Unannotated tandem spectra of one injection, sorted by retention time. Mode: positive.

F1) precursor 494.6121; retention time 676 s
435.2065	100
492.3464	85
492.4744	85
97.0758	79
268.3227	79
424.1508	72
461.8541	72
491.3476	69
267.0705	67
117.0670	66
149.0605	65
264.1546	65
313.2023	65
313.2448	65
476.2033	64
213.0627	61
486.0360	60
182.2020	58

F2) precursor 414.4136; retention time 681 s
414.4138	100
325.2432	6
173.1077	5
363.8915	5
135.0547	5
201.1515	5
327.1839	5
114.1028	4
136.0894	4
116.0627	4
120.9577	4
171.0570	4
274.1179	4
351.1718	4
101.0788	4
153.0678	4
119.0956	4
232.1904	4

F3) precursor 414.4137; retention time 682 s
414.4111	100
227.2875	15
132.0198	14
155.0339	13
325.2423	12
387.3712	12
158.0584	11
370.2244	11
119.0942	11
360.2932	11
177.0227	11
223.0991	10
221.1467	10
367.1802	10
371.2502	10
304.2761	10
412.2362	10
374.2824	10

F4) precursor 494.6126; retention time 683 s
233.2483	100
263.1150	96
235.1924	81
354.1426	80
237.1752	78
376.4277	76
80.8939	74
211.1084	74
293.2262	74
479.8714	73
357.2395	70
119.0996	69
287.1510	68
193.0355	65
270.3398	65
298.3703	65
256.0464	64
221.0166	62

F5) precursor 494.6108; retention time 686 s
492.3351	100
343.2576	56
455.8692	54
158.9990	49
308.1119	49
354.1489	45
243.3028	44
295.8727	44
453.4954	43
152.0626	40
221.0247	40
149.0720	39
477.8776	39
135.0145	38
186.8405	38
193.0320	38
358.2271	36
293.1401	36

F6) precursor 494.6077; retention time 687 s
415.8073	100
425.1954	100
305.2416	97
289.1833	93
191.0887	92
359.2794	90
492.5216	89
323.1367	83
361.2038	82
492.3348	77
270.3317	76
344.2509	76
365.1779	76
209.1383	75
269.7320	75
482.4748	75
162.0331	73
379.2722	73

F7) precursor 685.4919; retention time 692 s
685.4930	100
683.5132	12
283.0159	10
557.0756	9
683.4219	9
435.3132	8
325.2370	8
299.2103	8
582.5806	7
111.1226	7
331.1576	7
345.2577	7
373.2635	7
489.0764	7
277.0909	7
275.2178	6
343.2585	6
598.4641	6

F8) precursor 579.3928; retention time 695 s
579.3915	100
373.2578	24
327.2549	22
247.1443	14
181.9951	13
155.0735	13
243.1261	13
271.1848	12
185.0950	12
312.3482	11
203.0780	11
387.0676	11
534.3469	11
233.0196	10
515.1216	10
408.4112	10
409.2361	10
183.0990	10

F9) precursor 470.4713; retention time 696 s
470.4715	100
380.3582	19
467.5662	15
468.4520	13
438.9979	12
467.2105	11
220.0713	10
417.1553	10
97.1114	10
157.0154	10
355.2863	10
427.4128	10
226.1374	9
56.0071	9
234.2201	9
337.1556	9
467.4555	9
181.1406	9

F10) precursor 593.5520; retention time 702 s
593.5518	100
283.2894	16
181.0907	13
247.8612	13
250.0411	13
235.0339	12
467.0299	12
269.1955	12
391.2442	12
507.4303	11
252.9889	11
300.2143	11
168.9966	10
325.2287	10
547.4114	10
399.4181	10
590.4269	10
550.5974	10

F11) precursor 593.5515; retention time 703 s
593.5499	100
158.9781	10
282.3370	10
327.2422	10
400.1579	10
435.1208	9
255.0789	9
567.4194	8
591.1256	8
413.1257	8
317.8858	8
344.0832	8
276.1153	7
548.5755	7
507.4516	7
415.0432	7
457.0104	7
495.2574	7

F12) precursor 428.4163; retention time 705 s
428.4181	100
383.3165	4
244.1943	4
316.2713	4
155.0324	4
230.1679	4
313.1221	3
158.9820	3
161.8811	3
272.7657	3
255.0733	3
201.0302	3
295.8080	3
124.9506	3
426.5009	3
175.1611	3
191.0306	3
191.1240	3

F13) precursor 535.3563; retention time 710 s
535.3577	100
343.2486	15
508.5438	14
109.1099	12
202.9654	12
219.2292	11
466.2865	11
341.3481	10
504.3536	10
127.1040	10
240.1015	9
531.0973	9
170.0706	9
351.1765	9
199.0085	9
341.2195	9
260.1497	9
447.0477	9

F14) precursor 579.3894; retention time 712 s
579.3896	100
155.0250	13
577.3254	12
155.0472	11
277.1300	11
185.0851	11
437.3084	10
576.4354	10
172.0494	9
150.0582	9
539.5193	9
575.4688	9
227.1348	8
535.2061	8
221.0168	8
389.1827	8
477.1716	8
541.4974	8

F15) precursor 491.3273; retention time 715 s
491.3274	100
489.3324	29
489.4810	27
245.1040	26
313.1661	23
122.0449	23
463.3529	21
90.9897	20
210.1996	20
338.1953	19
270.3365	18
282.7862	18
447.2391	18
148.9854	18
298.3522	18
424.6696	17
313.8525	17
192.9770	17

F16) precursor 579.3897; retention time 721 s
579.3886	100
327.2346	16
155.0813	12
226.9662	12
271.1550	11
576.4338	11
283.2749	10
297.1178	10
361.3285	10
301.0887	10
293.1324	9
125.9476	9
229.0975	9
281.0843	9
293.1596	9
315.2209	9
368.2805	9
577.5460	9

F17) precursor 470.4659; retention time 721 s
470.4657	100
468.2963	8
283.0408	6
159.1227	6
258.2107	6
71.9945	6
424.2770	5
467.1526	5
455.4456	5
467.6512	5
160.0921	5
297.1623	5
467.5609	5
397.3097	5
197.0581	5
123.0464	4
192.1167	4
411.3235	4

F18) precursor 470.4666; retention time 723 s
470.4644	100
456.4305	5
221.1283	5
377.1266	5
147.0652	5
240.9487	5
375.1487	4
191.0134	4
230.1308	4
400.1758	4
446.7776	4
369.1089	4
402.2265	4
413.0793	4
233.2050	4
424.3795	4
427.3003	4
329.2552	4

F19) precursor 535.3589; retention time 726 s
535.3582	100
365.2762	24
533.4682	23
532.4336	15
448.2781	14
360.8822	13
396.3479	13
196.0653	13
223.1635	13
197.0690	13
533.3955	13
197.1306	12
431.1669	12
489.1767	12
211.0816	11
248.1730	11
349.2256	11
364.3023	11

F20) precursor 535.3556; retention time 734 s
535.3549	100
533.3585	16
533.4057	11
401.2122	10
282.2305	10
335.7891	10
183.0686	10
468.1733	9
388.2502	9
405.2479	9
471.2107	9
282.2962	9
274.9575	9
488.7484	9
344.2419	8
532.4754	8
449.2997	8
195.1307	8

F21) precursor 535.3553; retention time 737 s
535.3529	100
185.1186	13
282.2931	11
103.0553	11
265.2578	9
520.8853	9
104.8572	9
330.0872	9
447.2123	9
113.1408	9
170.0589	9
130.0060	8
290.1266	8
409.2024	8
490.3628	8
139.0454	8
264.2422	8
399.0213	8

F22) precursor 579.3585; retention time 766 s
579.3552	100
327.2260	20
199.0576	14
315.1542	14
419.2243	13
158.1024	12
255.0492	12
90.9773	11
533.2953	11
139.0783	11
187.0944	11
374.2472	11
155.0307	10
453.2088	10
577.4005	10
243.0847	10
245.0661	10
575.2633	10

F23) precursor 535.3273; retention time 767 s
535.3293	100
533.3036	15
497.4013	14
125.0230	13
370.2040	12
532.3997	12
216.0695	10
329.1787	10
283.2790	10
156.9471	10
400.2485	10
488.2137	10
447.3490	9
491.2493	9
467.2036	9
277.2221	9
400.2923	9
403.2408	9

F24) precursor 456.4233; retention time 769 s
456.4245	100
259.1058	8
227.1298	7
120.9906	7
245.1805	7
347.1991	7
351.1849	7
440.4057	7
321.1383	7
413.2586	7
366.1796	6
165.0453	6
237.1054	6
269.9981	6
359.0854	6
252.0730	6
334.1561	6
432.8407	6

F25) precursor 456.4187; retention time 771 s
456.4242	100
121.1017	18
295.1189	17
389.2060	17
413.2657	15
209.0694	15
344.2225	14
140.1131	14
321.2404	14
216.1473	13
454.3533	13
410.1942	13
319.2519	12
227.0840	12
251.0158	12
401.2294	12
149.0565	11
155.9940	11

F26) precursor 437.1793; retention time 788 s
437.1799	100
435.3147	26
214.2473	24
324.1979	17
325.2009	17
162.9903	16
187.0248	14
421.8214	14
185.1240	13
301.2195	13
174.9968	13
327.2278	13
389.3490	13
394.1016	13
373.2264	12
185.0564	12
301.0298	12
254.9412	11

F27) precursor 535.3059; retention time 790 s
279.0183	100
194.0982	94
430.3755	90
254.0969	85
487.2201	85
251.1209	84
213.0098	83
243.0809	81
432.8492	81
155.0269	80
343.1385	80
198.9946	78
455.1221	74
237.1118	72
373.2095	72
263.0692	70
279.1578	70
532.3672	68

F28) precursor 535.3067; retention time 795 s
535.3055	100
532.3459	19
148.0475	13
498.3857	13
172.0286	11
165.0866	11
403.0749	11
487.3882	11
533.4494	10
522.3829	10
408.2557	10
139.0343	10
228.0825	10
448.3005	10
492.0952	9
181.0769	9
467.0536	9
479.2294	9

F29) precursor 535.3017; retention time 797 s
535.3050	100
192.9989	15
270.1592	14
303.8026	13
532.3431	11
90.9730	11
113.1277	11
165.0482	11
181.0768	11
162.9912	10
495.8148	10
352.2616	10
372.4316	10
155.0431	9
199.0549	9
398.2284	9
395.2232	9
406.1815	9

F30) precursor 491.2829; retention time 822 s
491.2802	100
489.2701	26
489.3022	17
328.2125	16
244.1263	15
161.0441	15
353.1521	14
365.1692	14
352.2524	14
443.2621	14
162.9896	14
357.0779	14
447.2122	13
220.9975	13
457.8047	13
205.0860	13
427.1479	13
195.1351	12

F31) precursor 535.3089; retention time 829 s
535.3106	100
273.0919	13
449.1107	13
146.1496	11
467.8033	11
202.9213	11
158.9582	11
533.4427	10
198.9932	10
532.2852	10
247.0441	9
282.2738	9
489.1077	9
243.0889	9
282.1169	9
315.1930	9
137.0602	9
291.1529	8

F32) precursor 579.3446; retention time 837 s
579.3459	100
220.9994	16
327.2273	14
529.9664	12
493.2576	11
304.0536	11
288.1594	9
123.1188	9
550.3489	9
577.3399	9
533.4454	8
349.0663	8
354.9778	8
132.9853	8
327.1741	8
576.4612	8
119.0070	8
260.0879	8

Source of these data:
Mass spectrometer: maXis
Method: C18 reversed phase, positive mode, maXis Impact
Run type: blank
Dataset: Metabolome vs Metagenome Project
